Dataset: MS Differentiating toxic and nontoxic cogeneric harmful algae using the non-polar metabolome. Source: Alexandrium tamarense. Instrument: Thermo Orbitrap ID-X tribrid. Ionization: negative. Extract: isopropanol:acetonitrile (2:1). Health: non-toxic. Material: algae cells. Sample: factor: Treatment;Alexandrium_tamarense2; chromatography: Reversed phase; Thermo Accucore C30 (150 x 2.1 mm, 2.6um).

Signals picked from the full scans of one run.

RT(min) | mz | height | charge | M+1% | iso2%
1.05 | 401.255 | 9.9e5 | - | - | -
1.05 | 284.195 | 9.5e5 | - | - | -
1.05 | 487.292 | 9.2e5 | 1 | 33 | -
1.05 | 597.328 | 7.3e5 | - | - | -
1.05 | 354.236 | 7.0e5 | - | - | -
1.05 | 398.263 | 6.3e5 | - | - | -
1.05 | 611.343 | 6.2e5 | - | - | -
1.05 | 444.269 | 4.8e5 | - | - | -
1.05 | 643.370 | 4.7e5 | - | - | -
1.05 | 693.458 | 4.1e5 | - | - | -
1.05 | 657.385 | 4.1e5 | - | - | -
1.05 | 416.274 | 3.3e5 | - | - | -
1.05 | 447.252 | 3.3e5 | - | - | -
1.05 | 559.348 | 2.9e5 | - | - | -
1.06 | 543.319 | 1.0e6 | - | - | -
1.06 | 295.192 | 9.8e5 | - | - | -
1.06 | 571.348 | 6.4e5 | - | - | -
1.06 | 515.324 | 6.2e5 | - | - | -
1.06 | 613.359 | 6.0e5 | - | - | -
1.06 | 625.359 | 5.2e5 | - | - | -
1.06 | 472.300 | 4.9e5 | - | - | -
1.06 | 627.375 | 4.4e5 | - | - | -
1.06 | 526.311 | 3.9e5 | - | - | -
1.06 | 493.282 | 3.0e5 | - | - | -
1.06 | 695.365 | 2.8e5 | - | - | -
1.06 | 729.371 | 2.5e5 | - | - | -
1.07 | 555.317 | 9.2e5 | - | - | -
1.07 | 569.333 | 8.7e5 | - | - | -
1.07 | 603.302 | 3.0e5 | - | - | -
1.07 | 407.244 | 2.9e5 | - | - | -
1.07 | 554.305 | 2.7e5 | - | - | -
1.07 | 725.412 | 2.5e5 | - | - | -
1.08 | 511.292 | 1.1e6 | - | - | -
1.08 | 359.244 | 7.9e5 | - | - | -
1.08 | 642.291 | 2.6e5 | - | - | -
1.08 | 584.315 | 2.5e5 | - | - | -
1.08 | 367.145 | 2.4e5 | - | - | -
1.09 | 525.308 | 9.9e5 | - | - | -
1.09 | 409.260 | 8.3e5 | 1 | 34 | -
1.09 | 437.222 | 7.6e5 | - | - | -
1.09 | 599.343 | 7.1e5 | - | - | -
1.09 | 652.319 | 2.4e5 | - | - | -
1.09 | 424.279 | 2.4e5 | - | - | -
1.09 | 665.390 | 1.9e5 | - | - | -
1.10 | 527.324 | 1.2e6 | 1 | 36 | -
1.10 | 258.180 | 3.9e5 | - | - | -
1.10 | 493.318 | 3.5e5 | - | - | -
1.10 | 645.349 | 2.6e5 | - | - | -
1.10 | 417.286 | 2.5e5 | - | - | -
1.10 | 403.226 | 2.4e5 | - | - | -
1.10 | 638.354 | 2.4e5 | - | - | -
1.10 | 616.342 | 1.9e5 | - | - | -
1.11 | 509.313 | 6.3e5 | - | - | -
1.11 | 373.259 | 5.9e5 | - | - | -
1.11 | 459.297 | 5.0e5 | - | - | -
1.11 | 445.281 | 4.5e5 | - | - | -
1.11 | 595.348 | 4.3e5 | - | - | -
1.11 | 309.153 | 4.1e5 | - | - | -
1.11 | 558.336 | 4.0e5 | - | - | -
1.11 | 565.338 | 3.3e5 | - | - | -
1.11 | 533.290 | 3.3e5 | - | - | -
1.11 | 431.221 | 3.2e5 | - | - | -
1.11 | 482.285 | 3.0e5 | - | - | -
1.11 | 626.362 | 2.9e5 | - | - | -
1.11 | 554.341 | 2.5e5 | - | - | -
1.11 | 549.285 | 2.2e5 | - | - | -
1.11 | 271.119 | 2.1e5 | - | - | -
1.11 | 516.327 | 2.1e5 | - | - | -
1.12 | 1113.708 | 5.0e5 | - | - | -
1.12 | 365.233 | 4.7e5 | - | - | -
1.12 | 514.311 | 4.4e5 | - | - | -
1.12 | 465.286 | 4.3e5 | - | - | -
1.12 | 544.322 | 3.9e5 | - | - | -
1.12 | 769.402 | 2.4e5 | - | - | -
1.12 | 741.370 | 2.0e5 | - | - | -
1.13 | 443.302 | 8.3e5 | 1 | 32 | -
1.13 | 637.359 | 2.8e5 | - | - | -
1.13 | 447.252 | 2.3e5 | - | - | -
1.14 | 429.286 | 6.7e5 | - | - | -
1.14 | 498.316 | 4.1e5 | - | - | -
1.14 | 378.177 | 1.9e5 | - | - | -
1.14 | 400.279 | 7.8e5 | - | - | -
1.14 | 293.176 | 5.3e5 | - | - | -
1.14 | 491.279 | 2.8e5 | - | - | -
1.14 | 1067.703 | 2.8e5 | - | - | -
1.14 | 405.241 | 2.7e5 | - | - | -
1.14 | 301.239 | 2.6e5 | - | - | -
1.14 | 391.226 | 2.5e5 | - | - | -
1.14 | 596.352 | 2.1e5 | - | - | -
1.14 | 575.286 | 2.0e5 | - | - | -
1.14 | 707.344 | 2.0e5 | - | - | -
1.14 | 561.283 | 2.0e5 | - | - | -
1.14 | 743.386 | 1.8e5 | - | - | -
1.14 | 631.370 | 1.6e5 | - | - | -
1.15 | 451.271 | 4.8e5 | - | - | -
1.15 | 457.158 | 2.8e5 | - | - | -
1.15 | 542.343 | 2.8e5 | - | - | -
1.15 | 379.171 | 2.7e5 | - | - | -
1.15 | 573.364 | 2.7e5 | - | - | -
1.15 | 725.376 | 2.0e5 | - | - | -
1.15 | 701.412 | 1.9e5 | - | - | -
1.16 | 485.313 | 1.3e6 | - | - | -
1.16 | 495.297 | 7.7e5 | - | - | -
1.16 | 539.324 | 7.7e5 | 1 | 38 | -
1.16 | 553.340 | 7.4e5 | - | - | -
1.16 | 455.161 | 3.6e5 | - | - | -
1.16 | 377.210 | 3.3e5 | - | - | -
1.16 | 431.184 | 3.3e5 | - | - | -
1.16 | 600.347 | 2.8e5 | - | - | -
1.16 | 362.182 | 2.3e5 | - | - | -
1.16 | 359.171 | 2.3e5 | - | - | -
1.16 | 347.199 | 2.2e5 | - | - | -
1.16 | 753.443 | 2.1e5 | - | - | -
1.17 | 583.348 | 8.1e5 | - | - | -
1.17 | 529.339 | 5.7e5 | 1 | 41 | -
1.17 | 609.364 | 4.3e5 | - | - | -
1.17 | 570.336 | 3.4e5 | - | - | -
1.17 | 468.305 | 3.1e5 | - | - | -
1.17 | 487.328 | 2.6e5 | - | - | -
1.17 | 717.334 | 2.4e5 | - | - | -
1.17 | 283.138 | 2.3e5 | - | - | -
1.17 | 612.347 | 2.1e5 | - | - | -
1.17 | 461.268 | 2.0e5 | - | - | -
1.17 | 531.238 | 1.9e5 | - | - | -
1.17 | 769.439 | 1.8e5 | - | - | -
1.17 | 743.423 | 1.8e5 | - | - | -
1.18 | 473.313 | 4.0e5 | - | - | -
1.18 | 241.181 | 3.1e5 | - | - | -
1.19 | 361.178 | 1.1e6 | - | - | -
1.19 | 242.083 | 5.1e5 | - | - | -
1.19 | 639.375 | 4.7e5 | 1 | 41 | -
1.19 | 363.175 | 3.6e5 | - | - | -
1.19 | 477.263 | 3.5e5 | - | - | -
1.19 | 253.181 | 3.4e5 | - | - | -
1.19 | 615.375 | 3.0e5 | - | - | -
1.19 | 510.316 | 2.6e5 | - | - | -
1.19 | 727.427 | 2.3e5 | - | - | -
1.20 | 467.302 | 1.0e6 | - | - | -
1.20 | 541.339 | 8.6e5 | - | - | -
1.20 | 423.275 | 8.2e5 | - | - | -
1.20 | 523.329 | 5.4e5 | - | - | -
1.20 | 412.279 | 4.2e5 | - | - | -
1.20 | 673.380 | 2.6e5 | - | - | -
1.20 | 435.276 | 2.0e5 | - | - | -
1.20 | 628.378 | 1.9e5 | - | - | -
1.20 | 544.359 | 1.5e5 | - | - | -
1.21 | 597.364 | 7.0e5 | - | - | -
1.21 | 414.294 | 4.5e5 | - | - | -
1.21 | 375.194 | 3.5e5 | - | - | -
1.21 | 584.352 | 3.4e5 | - | - | -
1.21 | 572.352 | 2.6e5 | - | - | -
1.21 | 725.412 | 2.4e5 | - | - | -
1.21 | 741.443 | 2.1e5 | - | - | -
1.21 | 213.113 | 2.1e5 | - | - | -
1.21 | 481.177 | 1.6e5 | - | - | -
1.22 | 445.317 | 1.7e5 | - | - | -
1.23 | 426.294 | 6.1e5 | - | - | -
1.23 | 379.249 | 3.4e5 | - | - | -
1.23 | 421.223 | 2.4e5 | - | - | -
1.23 | 645.385 | 2.3e5 | - | - | -
1.23 | 399.158 | 1.8e5 | - | - | -
1.23 | 530.306 | 1.7e5 | - | - | -
1.23 | 417.241 | 1.5e5 | - | - | -
1.24 | 661.338 | 3.5e5 | 1 | 54 | -
1.24 | 486.316 | 3.3e5 | - | - | -
1.24 | 267.144 | 2.1e5 | - | - | -
1.24 | 687.396 | 1.9e5 | - | - | -
1.24 | 174.829 | 1.7e5 | - | - | -
1.25 | 309.207 | 5.3e5 | - | - | -
1.25 | 257.213 | 2.2e5 | - | - | -
1.25 | 1158.622 | 2.0e5 | - | - | -
1.25 | 1067.703 | 2.0e5 | - | - | -
1.26 | 1166.654 | 4.8e5 | - | - | -
1.26 | 315.254 | 3.6e5 | - | - | -
1.26 | 438.295 | 2.6e5 | - | - | -
1.26 | 614.362 | 1.9e5 | - | - | -
1.26 | 656.373 | 1.9e5 | - | - | -
1.26 | 547.269 | 1.4e5 | - | - | -
1.27 | 1155.622 | 7.9e5 | 1 | 75 | 38
1.27 | 596.352 | 1.5e5 | - | - | -
1.27 | 755.459 | 1.4e5 | - | - | -
1.27 | 502.339 | 1.4e5 | - | - | -
1.28 | 263.129 | 2.8e5 | - | - | -
1.28 | 256.200 | 2.7e5 | - | - | -
1.28 | 654.394 | 1.4e5 | - | - | -
1.29 | 294.143 | 3.8e5 | - | - | -
1.29 | 1114.712 | 3.7e5 | - | - | -
1.29 | 330.237 | 2.9e5 | - | - | -
1.29 | 697.435 | 2.4e5 | - | - | -
1.29 | 342.273 | 2.2e5 | - | - | -
1.29 | 1167.657 | 2.2e5 | - | - | -
1.29 | 769.438 | 1.7e5 | - | - | -
1.30 | 208.098 | 8.7e5 | - | - | -
1.30 | 1165.651 | 8.4e5 | - | - | -
1.30 | 585.364 | 5.7e5 | - | - | -
1.30 | 289.181 | 4.0e5 | - | - | -
1.30 | 562.956 | 3.2e5 | - | - | -
1.30 | 413.164 | 2.6e5 | - | - | -
1.30 | 611.398 | 2.5e5 | - | - | -
1.30 | 779.477 | 1.8e5 | - | - | -
1.30 | 1417.806 | 1.8e5 | - | - | -
1.30 | 307.192 | 1.6e5 | - | - | -
1.30 | 372.283 | 1.6e5 | - | - | -
1.31 | 299.149 | 5.4e5 | - | - | -
1.31 | 653.409 | 2.4e5 | - | - | -
1.31 | 535.329 | 1.8e5 | - | - | -
1.32 | 695.420 | 1.5e5 | - | - | -
1.33 | 215.165 | 5.3e5 | - | - | -
1.33 | 723.451 | 3.1e5 | - | - | -
1.33 | 753.462 | 2.3e5 | - | - | -
1.33 | 809.489 | 2.0e5 | - | - | -
1.33 | 295.228 | 1.7e5 | - | - | -
1.34 | 415.270 | 1.3e6 | - | - | -
1.34 | 323.223 | 1.2e6 | 1 | 21 | -
1.34 | 667.425 | 3.7e5 | 1 | 60 | -
1.35 | 312.226 | 7.2e5 | - | - | -
1.35 | 437.291 | 7.0e5 | - | - | -
1.35 | 985.517 | 4.2e5 | 1 | 63 | -
1.35 | 625.414 | 2.8e5 | - | - | -
1.35 | 725.467 | 2.0e5 | - | - | -
1.35 | 582.372 | 1.8e5 | - | - | -
1.35 | 795.472 | 1.7e5 | - | - | -
1.35 | 781.494 | 1.7e5 | - | - | -
1.36 | 527.254 | 3.1e5 | - | - | -
1.36 | 679.425 | 2.1e5 | - | - | -
1.36 | 711.451 | 1.8e5 | - | - | -
1.36 | 449.291 | 1.7e5 | - | - | -
1.37 | 269.213 | 7.0e5 | - | - | -
1.37 | 271.228 | 3.0e5 | - | - | -
1.37 | 731.421 | 2.2e5 | - | - | -
1.37 | 543.392 | 1.9e5 | - | - | -
1.37 | 701.412 | 1.6e5 | - | - | -
1.37 | 459.252 | 1.5e5 | - | - | -
1.37 | 542.306 | 1.4e5 | - | - | -
1.38 | 401.291 | 6.5e5 | 1 | 23 | -
1.38 | 329.270 | 5.7e5 | - | - | -
1.38 | 387.275 | 5.5e5 | 1 | 36 | -
1.38 | 739.428 | 2.2e5 | - | - | -
1.38 | 599.289 | 2.1e5 | - | - | -
1.38 | 833.403 | 2.1e5 | - | - | -
1.38 | 453.242 | 2.0e5 | - | - | -
1.38 | 529.249 | 1.5e5 | - | - | -
1.38 | 771.454 | 1.5e5 | - | - | -
1.38 | 654.394 | 1.4e5 | - | - | -
1.38 | 481.318 | 9.9e5 | - | - | -
1.38 | 499.329 | 9.4e5 | 1 | 33 | -
1.38 | 567.353 | 6.3e5 | - | - | -
1.38 | 461.255 | 2.4e5 | - | - | -
1.38 | 393.265 | 2.4e5 | - | - | -
1.38 | 391.216 | 2.3e5 | - | - | -
1.38 | 524.332 | 2.3e5 | - | - | -
1.38 | 417.241 | 1.6e5 | - | - | -
1.39 | 511.329 | 1.2e6 | 1 | 38 | -
1.39 | 536.345 | 3.8e5 | - | - | -
1.39 | 755.423 | 1.7e5 | - | - | -
1.39 | 621.364 | 1.6e5 | - | - | -
1.39 | 547.306 | 1.4e5 | - | - | -
1.40 | 357.264 | 1.2e6 | 1 | 20 | -
1.40 | 337.238 | 8.4e5 | 1 | 32 | -
1.40 | 579.353 | 2.8e5 | - | - | -
1.40 | 609.328 | 2.7e5 | - | - | -
1.40 | 715.427 | 1.9e5 | - | - | -
1.40 | 743.423 | 1.8e5 | - | - | -
1.41 | 293.213 | 5.5e5 | - | - | -
1.41 | 469.237 | 4.3e5 | - | - | -
1.41 | 249.150 | 2.6e5 | - | - | -
1.42 | 521.313 | 2.0e5 | - | - | -
1.42 | 711.396 | 1.9e5 | - | - | -
1.42 | 497.276 | 1.7e5 | - | - | -
1.43 | 277.145 | 6.5e5 | - | - | -
1.43 | 428.310 | 5.5e5 | - | - | -
1.43 | 396.284 | 4.7e5 | - | - | -
1.43 | 415.249 | 3.9e5 | - | - | -
1.43 | 279.164 | 2.4e5 | - | - | -
1.43 | 614.399 | 2.2e5 | - | - | -
1.43 | 525.177 | 1.8e5 | - | - | -
1.43 | 684.404 | 1.7e5 | - | - | -
1.43 | 593.242 | 1.6e5 | - | - | -
1.44 | 507.334 | 1.9e5 | - | - | -
1.44 | 523.180 | 1.7e5 | - | - | -
1.44 | 745.365 | 1.7e5 | - | - | -
1.44 | 723.375 | 1.5e5 | - | - | -
1.44 | 414.331 | 1.5e5 | - | - | -
1.45 | 451.307 | 5.5e5 | 1 | 37 | -
1.45 | 465.250 | 2.8e5 | - | - | -
1.45 | 323.169 | 2.6e5 | - | - | -
1.45 | 783.454 | 1.7e5 | - | - | -
1.45 | 656.409 | 1.6e5 | - | - | -
1.46 | 291.197 | 8.9e5 | 1 | 21 | -
1.47 | 420.224 | 3.2e5 | - | - | -
1.47 | 315.196 | 2.2e5 | - | - | -
1.47 | 174.827 | 2.1e5 | - | - | -
1.48 | 533.209 | 5.4e5 | 1 | 31 | 64
1.48 | 612.953 | 4.3e5 | - | - | -
1.48 | 415.307 | 4.0e5 | - | - | -
1.48 | 482.321 | 2.7e5 | - | - | -
1.48 | 317.212 | 2.2e5 | - | - | -
1.48 | 683.364 | 1.7e5 | - | - | -
1.48 | 749.467 | 1.5e5 | - | - | -
1.48 | 659.401 | 1.5e5 | - | - | -
1.49 | 168.836 | 1.0e6 | - | - | -
1.49 | 172.830 | 1.0e6 | - | - | -
1.49 | 229.181 | 7.1e5 | - | - | -
1.49 | 172.832 | 4.4e5 | - | - | -
1.49 | 665.446 | 2.0e5 | - | - | -
1.49 | 363.150 | 1.7e5 | - | - | -
1.49 | 729.407 | 1.6e5 | - | - | -
1.49 | 387.311 | 1.6e5 | - | - | -
1.49 | 823.467 | 1.6e5 | - | - | -
1.49 | 640.378 | 1.4e5 | - | - | -
1.49 | 751.483 | 4.2e5 | - | - | -
1.49 | 174.829 | 3.8e5 | - | - | -
1.49 | 723.488 | 3.6e5 | - | - | -
1.49 | 707.456 | 2.9e5 | - | - | -
1.49 | 781.493 | 2.6e5 | 1 | 57 | -
1.49 | 763.483 | 1.4e5 | - | - | -
1.50 | 753.498 | 3.6e5 | - | - | -
1.50 | 729.442 | 2.4e5 | - | - | -
1.50 | 801.376 | 1.9e5 | - | - | -
1.50 | 497.274 | 1.9e5 | - | - | -
1.50 | 766.502 | 1.5e5 | - | - | -
1.51 | 313.175 | 5.0e5 | - | - | -
1.51 | 737.467 | 3.1e5 | - | - | -
1.51 | 823.504 | 2.5e5 | - | - | -
1.51 | 314.168 | 2.5e5 | - | - | -
1.51 | 385.287 | 2.4e5 | - | - | -
1.51 | 313.173 | 2.4e5 | - | - | -
1.51 | 765.462 | 2.3e5 | - | - | -
1.51 | 735.488 | 2.1e5 | - | - | -
1.51 | 725.467 | 2.1e5 | - | - | -
1.51 | 823.540 | 2.1e5 | - | - | -
1.52 | 695.456 | 9.4e5 | 1 | 47 | -
1.52 | 407.280 | 3.1e5 | - | - | -
1.52 | 739.483 | 3.1e5 | 1 | 55 | -
1.52 | 799.379 | 3.0e5 | - | - | -
1.52 | 752.486 | 2.1e5 | - | - | -
1.52 | 753.462 | 1.9e5 | - | - | -
1.52 | 811.504 | 1.8e5 | - | - | -
1.52 | 289.181 | 1.8e5 | - | - | -
1.52 | 811.540 | 1.6e5 | - | - | -
1.53 | 419.221 | 1.3e6 | - | - | -
1.53 | 745.436 | 6.1e5 | - | - | -
1.53 | 580.349 | 4.2e5 | 1 | 53 | -
1.53 | 685.391 | 4.1e5 | 1 | 46 | -
1.53 | 793.493 | 3.0e5 | 1 | 51 | -
1.53 | 807.509 | 2.8e5 | - | - | -
1.53 | 681.440 | 2.8e5 | - | - | -
1.53 | 851.535 | 2.7e5 | 1 | 52 | -
1.53 | 821.525 | 2.2e5 | - | - | -
1.53 | 459.333 | 1.8e5 | - | - | -
1.53 | 556.349 | 1.7e5 | - | - | -
1.53 | 723.451 | 1.6e5 | - | - | -
1.53 | 863.536 | 1.6e5 | - | - | -
1.53 | 837.556 | 1.6e5 | - | - | -
1.53 | 730.445 | 1.6e5 | - | - | -
1.53 | 438.295 | 1.4e5 | - | - | -
1.54 | 709.472 | 4.9e5 | 1 | 47 | -
1.54 | 627.284 | 4.6e5 | - | - | -
1.54 | 721.472 | 3.8e5 | 1 | 68 | -
1.54 | 795.509 | 3.7e5 | 1 | 56 | -
1.54 | 715.402 | 3.6e5 | 1 | 34 | 49
1.54 | 772.504 | 2.9e5 | 1 | 47 | -
1.54 | 767.477 | 2.8e5 | 1 | 54 | -
1.54 | 837.520 | 2.6e5 | - | - | -
1.54 | 407.208 | 2.5e5 | - | - | -
1.54 | 825.520 | 2.3e5 | - | - | -
1.54 | 809.488 | 2.3e5 | - | - | -
1.54 | 865.551 | 2.3e5 | - | - | -
1.54 | 499.248 | 2.2e5 | - | - | -
1.54 | 777.498 | 2.2e5 | - | - | -
1.54 | 312.168 | 2.2e5 | - | - | -
1.54 | 693.441 | 1.8e5 | - | - | -
1.54 | 793.530 | 1.8e5 | - | - | -
1.54 | 839.535 | 1.8e5 | - | - | -
1.54 | 781.530 | 1.7e5 | - | - | -
1.54 | 879.530 | 1.7e5 | - | - | -
1.55 | 421.218 | 4.3e5 | - | - | -
1.55 | 496.337 | 3.3e5 | - | - | -
1.55 | 765.498 | 3.0e5 | - | - | -
1.55 | 779.514 | 3.0e5 | 1 | 62 | -
1.55 | 809.525 | 2.9e5 | - | - | -
1.55 | 849.519 | 2.0e5 | - | - | -
1.55 | 711.396 | 1.9e5 | - | - | -
1.55 | 867.530 | 1.8e5 | - | - | -
1.55 | 737.503 | 1.7e5 | - | - | -
1.55 | 767.459 | 1.7e5 | - | - | -
1.55 | 549.345 | 1.7e5 | - | - | -
1.55 | 573.364 | 1.7e5 | - | - | -
1.55 | 637.414 | 1.7e5 | - | - | -
1.55 | 227.129 | 1.5e5 | - | - | -
1.56 | 403.226 | 8.7e5 | 1 | 21 | 32
1.56 | 623.344 | 3.6e5 | - | - | -
1.56 | 746.439 | 3.1e5 | - | - | -
1.56 | 767.514 | 2.5e5 | - | - | -
1.56 | 480.342 | 1.5e5 | - | - | -
1.57 | 243.197 | 2.9e5 | - | - | -
1.57 | 446.313 | 2.5e5 | - | - | -
1.57 | 483.206 | 2.0e5 | - | - | -
1.57 | 628.287 | 1.8e5 | - | - | -
1.57 | 587.343 | 1.7e5 | - | - | -
